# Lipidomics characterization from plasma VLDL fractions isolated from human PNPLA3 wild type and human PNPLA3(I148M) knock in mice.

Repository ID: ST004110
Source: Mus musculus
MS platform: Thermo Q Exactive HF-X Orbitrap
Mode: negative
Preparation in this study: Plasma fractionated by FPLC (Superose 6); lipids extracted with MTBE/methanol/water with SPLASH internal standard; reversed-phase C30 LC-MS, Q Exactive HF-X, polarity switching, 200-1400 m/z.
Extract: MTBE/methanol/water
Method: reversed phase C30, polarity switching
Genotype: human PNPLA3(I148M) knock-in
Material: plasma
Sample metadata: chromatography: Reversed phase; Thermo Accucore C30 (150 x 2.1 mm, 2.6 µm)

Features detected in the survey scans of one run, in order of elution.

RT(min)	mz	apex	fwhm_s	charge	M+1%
13.87	663.5695	2.5e5	15	-	-
13.89	838.9488	9.1e4	34	-	-
13.89	399.1500	7.7e4	15	-	-
13.90	758.6503	9.6e4	16	-	-
13.90	245.9889	7.2e4	23	-	-
13.90	548.9481	7.1e4	18	-	-
13.92	248.9371	1.5e5	9	-	-
13.92	664.5724	1.3e5	15	-	-
13.93	248.9451	2.8e5	8	-	-
13.93	356.9012	2.8e5	13	-	-
13.93	735.5817	7.1e4	11	-	-
13.95	249.0059	3.3e5	54	-	-
13.95	224.8561	1.3e5	22	-	-
13.95	590.8977	1.1e5	23	-	-
13.95	576.8824	9.7e4	34	-	-
13.98	248.9493	2.2e5	15	-	-
13.98	236.9297	1.3e5	52	-	-
13.98	961.6047	1.2e5	10	1	70
13.98	844.9483	1.1e5	56	-	-
13.98	327.0928	1.0e5	32	-	-
13.98	553.8805	7.3e4	7	-	-
13.99	1014.5681	2.2e5	9	1	86
13.99	574.8849	2.0e5	54	-	-
13.99	219.6480	1.8e5	9	-	-
13.99	793.6303	1.8e5	53	1	54
13.99	568.8922	1.5e5	45	-	-
13.99	868.5640	1.3e5	10	-	-
13.99	219.6545	1.2e5	9	-	-
13.99	219.8991	9.6e4	8	-	-
13.99	638.8129	8.7e4	22	-	-
13.99	519.9193	8.5e4	19	-	-
14.01	814.5989	2.5e5	18	-	-
14.01	536.9294	2.1e5	47	-	-
14.01	846.5494	1.8e5	9	-	-
14.01	1082.5544	9.9e4	9	1	58
14.02	540.9238	1.1e5	25	-	-
14.02	229.0499	9.8e4	15	-	-
14.02	331.1127	9.4e4	33	-	-
14.02	658.8200	7.7e4	8	-	-
14.04	341.1082	8.7e4	41	-	-
